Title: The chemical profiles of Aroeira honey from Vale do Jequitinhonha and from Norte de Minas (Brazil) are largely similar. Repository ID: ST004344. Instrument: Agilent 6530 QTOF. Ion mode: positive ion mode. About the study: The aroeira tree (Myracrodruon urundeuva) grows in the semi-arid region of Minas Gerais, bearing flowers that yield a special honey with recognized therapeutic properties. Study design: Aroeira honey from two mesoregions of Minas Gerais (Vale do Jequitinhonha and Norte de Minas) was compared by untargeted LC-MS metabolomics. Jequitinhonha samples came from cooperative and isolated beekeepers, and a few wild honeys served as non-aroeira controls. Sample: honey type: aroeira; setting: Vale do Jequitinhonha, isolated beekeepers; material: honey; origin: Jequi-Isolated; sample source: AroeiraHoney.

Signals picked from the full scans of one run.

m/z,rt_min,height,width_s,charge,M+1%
212.923,3.02,1.0e3,6,-,-
243.939,3.02,8.9e2,5,-,-
305.086,3.03,2.0e3,14,-,-
254.995,3.03,1.7e3,10,-,-
511.162,3.03,1.4e3,10,-,-
451.026,3.03,9.3e2,8,-,-
150.074,3.04,1.1e3,9,-,-
579.104,3.04,9.2e2,10,-,-
144.066,3.05,3.4e3,5,-,-
172.097,3.05,2.6e3,5,-,-
122.096,3.05,2.4e3,4,-,-
122.966,3.05,1.4e3,6,-,-
234.149,3.05,1.1e3,3,-,-
332.135,3.05,8.9e2,7,-,-
129.103,3.05,8.8e2,17,-,-
302.086,3.06,2.0e3,6,-,-
258.112,3.06,1.0e3,2,-,-
112.076,3.06,9.4e2,6,-,-
105.034,3.06,9.2e2,5,-,-
279.157,3.07,1.6e3,18,-,-
129.066,3.07,8.9e2,4,-,-
261.095,3.08,2.3e3,4,-,-
125.024,3.08,1.2e3,5,-,-
325.271,3.08,1.1e3,13,-,-
278.122,3.08,1.1e3,7,-,-
158.081,3.08,9.4e2,5,-,-
236.145,3.08,9.4e2,3,-,-
386.184,3.08,9.2e2,5,-,-
254.994,3.08,1.5e3,8,-,-
272.964,3.08,9.9e2,4,-,-
102.128,3.08,9.1e2,9,-,-
232.130,3.09,2.7e3,7,-,-
273.184,3.09,1.4e3,15,-,-
202.108,3.09,1.1e3,12,-,-
126.968,3.09,1.1e3,5,-,-
142.947,3.09,8.8e2,8,-,-
317.089,3.10,1.7e3,4,-,-
180.975,3.10,1.4e3,27,-,-
185.037,3.10,1.1e3,7,-,-
196.953,3.10,1.1e3,20,-,-
